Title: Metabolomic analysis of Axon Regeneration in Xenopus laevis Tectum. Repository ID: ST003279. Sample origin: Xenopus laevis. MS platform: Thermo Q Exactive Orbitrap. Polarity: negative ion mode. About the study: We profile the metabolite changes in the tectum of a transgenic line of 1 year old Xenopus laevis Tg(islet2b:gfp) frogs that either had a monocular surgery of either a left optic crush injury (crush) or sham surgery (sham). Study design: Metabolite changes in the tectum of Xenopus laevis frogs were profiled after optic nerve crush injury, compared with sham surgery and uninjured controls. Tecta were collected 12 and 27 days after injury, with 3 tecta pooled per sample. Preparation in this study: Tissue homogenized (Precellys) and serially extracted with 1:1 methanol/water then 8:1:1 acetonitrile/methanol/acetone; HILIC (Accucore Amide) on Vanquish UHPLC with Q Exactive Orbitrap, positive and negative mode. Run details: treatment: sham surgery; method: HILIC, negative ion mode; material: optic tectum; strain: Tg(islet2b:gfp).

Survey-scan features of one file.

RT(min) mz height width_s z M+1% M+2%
0.36 190.9999 3.5e4 14 - - -
0.36 105.9593 3.3e4 7 - - -
0.36 316.9481 2.4e4 4 - - -
0.36 142.8957 2.4e4 5 - - -
0.36 194.9881 2.2e4 24 - - -
0.36 336.0780 2.0e4 30 1 24 -
0.36 197.8122 1.9e4 15 - - -
0.36 469.7129 1.8e4 7 - - -
0.36 196.9466 1.8e4 5 - - -
0.36 264.9347 1.7e4 7 - - -
0.36 258.9848 1.7e4 17 - - -
0.36 298.9432 1.6e4 16 - - -
0.36 235.9261 1.6e4 6 - - -
0.36 258.0467 1.6e4 6 - - -
0.36 345.1836 1.4e4 20 1 25 -
0.36 300.0968 1.4e4 6 - - -
0.36 179.8397 1.4e4 6 - - -
0.36 129.9748 1.4e4 7 - - -
0.36 215.8682 1.4e4 7 - - -
0.36 206.0125 1.3e4 12 - - -
0.36 189.9310 1.3e4 6 - - -
0.36 332.9223 1.3e4 4 - - -
0.36 228.9939 1.2e4 7 - - -
0.36 384.9359 1.2e4 8 - - -
0.36 190.0036 9.7e3 16 - - -
0.36 186.0014 9.4e3 7 - - -
0.36 325.1846 9.3e3 4 - - -
0.36 177.8442 9.1e3 6 - - -
0.36 126.8799 8.8e3 15 - - -
0.36 152.9246 8.7e3 6 - - -
0.36 241.7579 8.6e3 7 - - -
0.36 169.8732 8.0e3 7 - - -
0.36 84.9499 8.0e3 4 - - -
0.36 260.1406 7.8e3 12 - - -
0.36 209.0614 7.4e3 10 - - -
0.36 118.9297 7.0e3 19 - - -
0.36 121.0033 7.0e3 7 - - -
0.36 504.7114 6.9e3 14 - - -
0.36 246.1248 6.6e3 6 - - -
0.36 423.2075 6.4e3 18 - - -
0.36 202.8021 5.5e3 21 - - -
0.36 91.8757 5.2e3 12 - - -
0.36 130.9567 5.0e3 7 - - -
0.36 339.2002 4.6e3 10 - - -
0.36 296.9816 4.5e3 21 - - -
0.36 408.1793 4.2e3 16 - - -
0.36 265.1481 3.4e3 7 - - -
0.36 245.9887 3.3e3 24 - - -
0.36 70.6143 2.2e3 7 - - -
0.36 126.9793 2.1e3 10 - - -
0.38 239.7603 6.7e3 21 - - -
0.38 179.8414 6.2e3 12 - - -
0.38 104.9527 5.3e3 15 - - -
0.38 200.8714 5.2e3 16 - - -
0.38 270.0581 5.1e3 15 - - -
0.38 87.7309 4.8e3 10 - - -
0.38 789.6044 4.7e3 5 - - -
0.38 87.7336 4.6e3 5 - - -
0.38 87.7326 4.6e3 5 - - -
0.38 219.0904 4.1e3 9 - - -
0.38 87.7350 4.0e3 14 - - -
0.38 178.9037 3.7e3 12 - - -
0.38 138.9059 3.5e3 13 - - -
0.38 181.8993 2.9e3 12 - - -
0.38 993.3883 2.8e3 9 - - -
0.38 189.8910 2.7e3 7 - - -
0.40 181.8601 6.0e3 7 - - -
0.43 170.8702 5.6e4 4 - - -
0.43 157.8703 5.3e4 10 - - -
0.43 148.0065 4.6e4 4 - - -
0.43 386.0749 4.5e4 22 - - -
0.43 105.9593 4.4e4 9 - - -
0.43 158.8459 4.4e4 4 - - -
0.43 190.9999 3.7e4 9 - - -
0.43 138.0046 3.5e4 10 - - -
0.43 172.8672 3.4e4 4 - - -
0.43 123.9010 3.4e4 9 - - -
0.43 146.9378 3.1e4 5 - - -
0.43 173.0844 3.1e4 4 - - -
0.43 178.8148 2.2e4 4 - - -
0.43 182.8961 2.1e4 5 - - -
0.43 309.9586 2.0e4 4 - - -
0.43 118.0036 1.9e4 17 - - -
0.43 166.8324 1.9e4 4 - - -
0.43 176.8167 1.9e4 4 - - -
0.43 172.0914 1.8e4 9 - - -
0.43 227.7937 1.5e4 4 - - -
0.43 250.1117 1.5e4 26 - - -
0.43 125.8992 1.4e4 9 - - -
0.43 172.0834 1.2e4 4 - - -
0.43 268.0610 1.2e4 4 - - -
0.43 191.8546 1.1e4 5 - - -
0.43 126.8800 1.1e4 4 - - -
0.43 226.8013 1.0e4 4 - - -
0.43 188.9326 9.0e3 9 - - -
0.43 258.9161 8.8e3 19 - - -
0.43 174.8642 8.8e3 8 - - -
0.43 275.8243 8.8e3 16 - - -
0.43 321.1030 8.5e3 5 - - -
0.43 273.8274 8.3e3 4 - - -
0.43 108.9345 8.1e3 13 - - -
0.43 185.8652 7.8e3 8 - - -
0.43 214.8796 6.9e3 6 - - -
0.43 128.8771 6.6e3 6 - - -
0.43 210.8837 5.9e3 10 - - -
0.43 201.1222 5.4e3 5 - - -
0.43 197.8893 5.4e3 14 - - -
0.43 244.8068 5.0e3 15 - - -
0.43 279.0559 4.8e3 6 - - -
0.43 230.7662 4.4e3 10 - - -
0.43 316.8014 4.2e3 10 - - -
0.43 789.5682 4.0e3 10 - - -
0.43 264.1355 3.5e3 20 - - -
0.43 140.0044 3.3e3 7 - - -
0.43 423.2229 3.1e3 14 - - -
0.43 121.9120 3.0e3 17 - - -
0.43 100.9449 2.8e3 13 - - -
0.43 459.1767 2.6e3 17 - - -
0.43 233.8274 2.1e3 8 - - -
0.45 142.8957 3.1e4 9 - - -
0.45 177.8648 2.7e4 8 - - -
0.45 102.9556 1.1e4 7 - - -
0.45 112.9828 9.5e3 7 - - -
0.45 98.9056 7.3e3 17 - - -
0.47 137.0082 1.5e4 5 - - -
0.47 135.9700 1.4e4 6 - - -
0.47 181.8602 8.3e3 7 - - -
0.47 128.9319 3.4e3 10 - - -
0.47 102.9009 2.9e3 9 - - -
0.47 81.9769 2.0e3 6 - - -
0.48 224.9825 1.5e4 13 - - -
0.48 248.9733 5.0e3 8 - - -
0.50 164.8353 5.2e4 5 - - -
0.50 118.0135 5.5e3 10 - - -
0.50 158.8700 5.0e3 22 - - -
0.50 248.8027 2.3e3 8 - - -
0.52 225.7955 5.5e4 9 - - -
0.52 168.9886 3.4e4 18 - - -
0.52 159.8686 1.4e4 6 - - -
0.52 246.8050 4.2e3 9 - - -
0.52 209.0039 1.8e3 10 - - -
0.54 94.0034 2.2e3 25 - - -
0.59 257.8193 3.0e4 4 - - -
0.59 190.9279 2.6e4 4 - - -
0.59 128.9586 1.9e4 3 - - -
0.59 102.9557 1.3e4 3 - - -
0.59 94.9239 4.5e3 13 - - -
0.61 192.9283 6.7e3 4 - - -
0.61 595.3259 3.1e3 17 - - -
0.61 172.0817 3.0e3 6 - - -
0.61 131.0350 2.6e3 6 - - -
0.61 189.8916 2.5e3 19 - - -
0.61 87.7247 2.0e3 9 - - -
0.66 138.0045 1.4e4 4 - - -
0.69 170.8701 5.0e4 4 - - -
0.69 180.8990 4.6e4 4 - - -
0.69 142.8957 3.1e4 9 - - -
0.69 158.8459 3.1e4 4 - - -
0.69 256.0496 3.0e4 4 - - -
0.69 186.1031 2.8e4 9 - - -
0.69 172.8672 2.7e4 4 - - -
0.69 180.9724 2.7e4 3 - - -
0.69 159.8686 2.3e4 8 - - -
0.69 128.9585 2.2e4 4 - - -
0.69 82.9529 2.2e4 4 - - -
0.69 135.9700 2.1e4 7 - - -
0.69 146.9377 1.9e4 4 - - -
0.69 248.9605 1.7e4 4 - - -
0.69 173.0843 1.6e4 9 - - -
0.69 137.0082 1.6e4 4 - - -
0.69 182.8961 1.5e4 5 - - -
0.69 166.8324 1.4e4 4 - - -
0.69 125.8992 1.2e4 5 - - -
0.69 235.9260 1.2e4 4 - - -
0.69 132.8697 1.1e4 8 - - -
0.69 163.8387 1.1e4 4 - - -
0.69 191.8546 1.0e4 5 - - -
0.69 136.9088 1.0e4 4 - - -
0.69 258.0467 8.5e3 4 - - -
0.69 126.8800 8.4e3 6 - - -
0.69 258.9161 7.8e3 6 - - -
0.69 156.0558 7.1e3 9 - - -
0.69 129.9748 7.0e3 5 - - -
0.69 185.8651 6.4e3 8 - - -
0.69 224.8267 3.9e3 6 - - -
0.69 288.0877 2.9e3 9 - - -
0.69 195.8166 2.6e3 8 - - -
0.69 156.8766 2.5e3 4 - - -
0.69 212.8815 2.1e3 24 - - -
0.78 68.9944 3.1e4 12 - - -
0.78 158.9887 2.0e3 9 - - -
0.80 193.8150 4.5e4 7 - - -
0.80 187.8937 7.3e3 22 - - -
0.81 123.9010 1.5e4 5 - - -
0.81 181.8603 7.1e3 16 - - -
0.83 142.8957 2.9e4 5 - - -
0.83 177.8648 2.4e4 17 - - -
0.83 107.9927 1.8e4 9 - - -
0.83 128.9585 1.3e4 3 - - -
0.83 102.9557 1.1e4 4 - - -
0.83 116.9274 9.0e3 5 - - -
0.83 182.8961 8.4e3 4 - - -
0.83 196.9465 6.5e3 6 - - -
0.83 118.0135 4.7e3 17 - - -
0.83 172.0830 4.2e3 5 - - -
0.83 199.7992 3.1e3 12 - - -
0.83 275.8243 2.9e3 19 - - -
0.83 89.0232 2.0e3 7 - - -
0.85 157.8715 5.6e4 7 - - -
0.85 190.9280 5.1e4 4 - - -
0.85 189.8576 4.1e4 3 - - -
0.85 180.8990 3.4e4 4 - - -
0.85 255.8222 3.0e4 4 - - -
0.85 68.9944 3.0e4 7 - - -
0.85 248.9606 2.4e4 4 - - -
0.85 146.9377 1.4e4 4 - - -
0.85 309.9586 1.4e4 5 - - -
0.85 316.9482 1.2e4 4 - - -
0.85 166.8324 1.1e4 5 - - -
0.85 235.9261 1.1e4 4 - - -
0.85 176.8167 1.0e4 6 - - -
0.85 189.9311 9.4e3 4 - - -
0.85 264.9347 9.0e3 5 - - -
0.85 129.9748 7.7e3 5 - - -
0.85 191.8546 6.7e3 4 - - -
0.85 126.8800 5.9e3 4 - - -
0.85 384.9357 5.5e3 4 - - -
0.85 108.9345 4.7e3 6 - - -
0.85 312.7313 3.6e3 5 - - -
0.85 229.7908 2.7e3 23 - - -
0.85 326.8301 2.7e3 12 - - -
0.85 314.7293 2.1e3 5 - - -
0.85 332.1231 2.1e3 10 - - -
0.87 87.7262 2.4e3 16 - - -
0.90 409.1919 2.0e3 9 - - -
0.94 128.9586 3.4e4 4 - - -
0.94 439.6845 3.1e4 8 - - -
0.94 135.9700 2.1e4 5 - - -
0.94 197.8025 8.7e3 7 - - -
0.94 258.0467 8.7e3 8 - - -
0.94 181.8368 5.5e3 7 - - -
0.94 506.7080 5.0e3 13 - - -
0.94 339.2002 4.3e3 9 - - -
0.94 384.1607 3.9e3 12 - - -
0.94 258.9161 3.7e3 13 - - -
0.94 267.9530 3.2e3 8 - - -
0.94 208.8368 2.1e3 12 - - -
0.95 157.8713 5.2e4 6 - - -
0.95 105.9593 2.8e4 13 - - -
0.95 172.0831 9.5e3 7 - - -
0.95 156.0558 7.2e3 6 - - -
0.95 288.0879 3.4e3 9 - - -
0.95 400.9097 3.3e3 17 - - -
0.95 339.2332 3.0e3 12 - - -
0.95 117.9276 2.7e3 8 - - -
0.95 206.8401 2.7e3 30 - - -
0.95 502.7142 2.4e3 7 - - -
0.95 138.9059 2.0e3 13 - - -
0.99 180.9724 5.3e4 7 - - -
0.99 190.9280 5.3e4 7 - - -
0.99 186.1031 4.4e4 7 - - -
0.99 164.0040 4.3e4 21 - - -
0.99 198.8079 4.2e4 9 1 12 -
0.99 189.8575 4.0e4 4 - - -
0.99 441.6815 3.5e4 8 - - -
0.99 180.8990 3.5e4 4 - - -
0.99 248.9606 3.3e4 7 - - -
0.99 170.8701 3.2e4 8 - - -
0.99 159.8686 3.0e4 8 - - -
0.99 68.9944 3.0e4 7 - - -
0.99 259.8164 3.0e4 6 - - -
0.99 256.0496 2.8e4 8 - - -
0.99 168.9886 2.4e4 10 - - -
0.99 443.6786 2.3e4 7 - - -
0.99 231.9316 2.0e4 7 - - -
0.99 437.6876 2.0e4 7 - - -
0.99 178.8148 1.6e4 7 - - -
0.99 116.9274 1.5e4 7 - - -
0.99 176.8167 1.5e4 7 - - -
0.99 172.0836 1.5e4 10 - - -
0.99 172.0911 1.4e4 9 - - -
0.99 316.9481 1.4e4 9 - - -
0.99 189.9310 1.3e4 7 - - -
0.99 146.9377 1.2e4 7 - - -
0.99 224.8033 1.2e4 8 - - -
0.99 196.9465 1.1e4 10 - - -
0.99 112.9823 1.1e4 7 - - -
0.99 264.9347 1.1e4 7 - - -
0.99 144.9225 1.1e4 6 - - -
0.99 102.9556 9.9e3 7 - - -
0.99 384.9358 9.7e3 8 - - -
0.99 182.8961 9.6e3 8 - - -
0.99 467.7157 9.2e3 10 - - -
0.99 445.6757 8.6e3 10 - - -
0.99 469.7129 8.3e3 10 - - -
0.99 332.9222 7.6e3 8 - - -
0.99 126.8800 7.0e3 10 - - -
0.99 191.8545 6.9e3 8 - - -
0.99 159.8444 6.9e3 6 - - -
0.99 119.9459 6.8e3 9 - - -
0.99 179.8396 6.8e3 8 - - -
0.99 238.9317 6.5e3 8 - - -
0.99 172.0924 6.0e3 9 - - -
0.99 256.8219 5.9e3 7 - - -
0.99 321.1029 5.8e3 8 - - -
0.99 163.8462 5.8e3 14 - - -
0.99 258.8192 5.7e3 9 - - -
0.99 118.9297 5.3e3 10 - - -
0.99 471.7100 5.0e3 10 - - -
0.99 246.1248 4.9e3 13 - - -
0.99 288.0883 4.9e3 4 - - -
0.99 253.8269 4.8e3 12 - - -
0.99 221.9026 4.7e3 5 - - -
0.99 170.9435 4.7e3 8 - - -
0.99 452.9233 4.5e3 9 - - -
0.99 177.8442 4.5e3 9 - - -
0.99 465.7189 4.4e3 7 - - -
0.99 267.8482 4.4e3 8 - - -
0.99 508.7049 4.2e3 13 - - -
0.99 194.9237 4.2e3 8 - - -
0.99 188.9326 3.9e3 5 - - -
0.99 181.8993 3.5e3 7 - - -
0.99 146.9650 3.5e3 8 - - -
0.99 261.8134 3.4e3 7 - - -
0.99 219.0903 3.2e3 10 - - -
0.99 135.0037 3.0e3 15 - - -
0.99 219.8451 3.0e3 10 - - -
0.99 87.7245 2.9e3 10 - - -
0.99 447.6727 2.6e3 12 - - -
0.99 520.9108 2.3e3 8 - - -
0.99 172.9406 2.0e3 15 - - -
0.99 240.8552 1.9e3 21 - - -
0.99 172.1108 1.9e3 10 - - -
1.01 82.9706 5.2e4 7 - - -
1.01 167.8359 2.9e4 31 - - -
1.01 142.8957 2.6e4 12 - - -
1.01 177.8648 2.4e4 7 - - -
1.01 144.9909 1.9e4 19 - - -
1.01 107.9927 1.8e4 6 - - -
1.01 325.1846 6.8e3 8 1 20 -
1.01 87.7306 2.1e3 21 - - -
1.02 789.5282 2.1e3 15 - - -
1.08 138.8592 4.4e4 7 - - -
1.08 186.1031 2.9e4 6 - - -
1.08 174.9553 2.2e3 30 - - -
1.13 87.7282 2.2e3 25 - - -
1.18 186.1031 5.1e4 4 - - -
1.18 189.8575 4.9e4 4 - - -
1.18 198.8079 4.6e4 4 1 14 -
1.18 441.6815 4.2e4 4 - - -
1.18 439.6845 4.2e4 4 - - -
1.18 164.0040 4.1e4 14 - - -
1.18 196.8109 3.9e4 5 1 21 -
1.18 180.9724 3.9e4 4 - - -
1.18 105.9593 3.9e4 20 - - -
1.18 170.8701 3.7e4 4 - - -
1.18 209.8334 3.6e4 4 - - -
1.18 180.8990 3.5e4 4 - - -
1.18 93.0067 3.5e4 4 - - -
1.18 142.8957 3.3e4 18 - - -
1.18 158.8459 3.2e4 4 - - -
1.18 256.0496 2.9e4 4 - - -
1.18 107.9927 2.9e4 8 - - -
1.18 259.8163 2.8e4 4 - - -
1.18 443.6786 2.6e4 4 - - -
1.18 248.9605 2.5e4 4 - - -
1.18 391.1893 2.5e4 8 1 24 -
1.18 135.9700 2.2e4 8 - - -
1.18 144.9909 2.1e4 17 - - -
1.18 383.1574 1.9e4 4 - - -
1.18 166.8324 1.9e4 4 - - -
1.18 203.7986 1.9e4 4 - - -
1.18 231.9315 1.6e4 4 - - -
1.18 161.8416 1.6e4 4 - - -
1.18 437.6875 1.5e4 4 - - -
1.18 116.9274 1.3e4 4 - - -
1.18 258.0466 1.3e4 4 - - -
1.18 146.9377 1.2e4 4 - - -
1.18 235.9260 1.2e4 4 - - -
1.18 92.9268 1.2e4 7 - - -
1.18 224.8033 1.1e4 10 - - -
1.18 196.9465 1.0e4 4 - - -
1.18 129.9748 1.0e4 4 - - -
1.18 231.0709 9.7e3 4 - - -
1.18 445.6756 9.5e3 4 - - -
1.18 469.7127 9.4e3 4 - - -
1.18 192.9283 9.4e3 4 - - -
1.18 84.9499 9.1e3 4 - - -
1.18 467.7157 9.0e3 4 - - -
1.18 232.1090 8.8e3 4 - - -
1.18 316.9481 8.6e3 4 - - -
1.18 161.8490 8.3e3 5 - - -
1.18 104.9527 8.2e3 4 - - -
1.18 215.8682 8.2e3 4 - - -
1.18 203.8439 7.7e3 4 - - -
1.18 118.0134 7.6e3 6 - - -
1.18 195.8152 7.4e3 7 - - -
1.18 126.8799 7.3e3 4 - - -
1.18 471.7099 7.3e3 4 - - -
1.18 191.8545 7.2e3 4 - - -
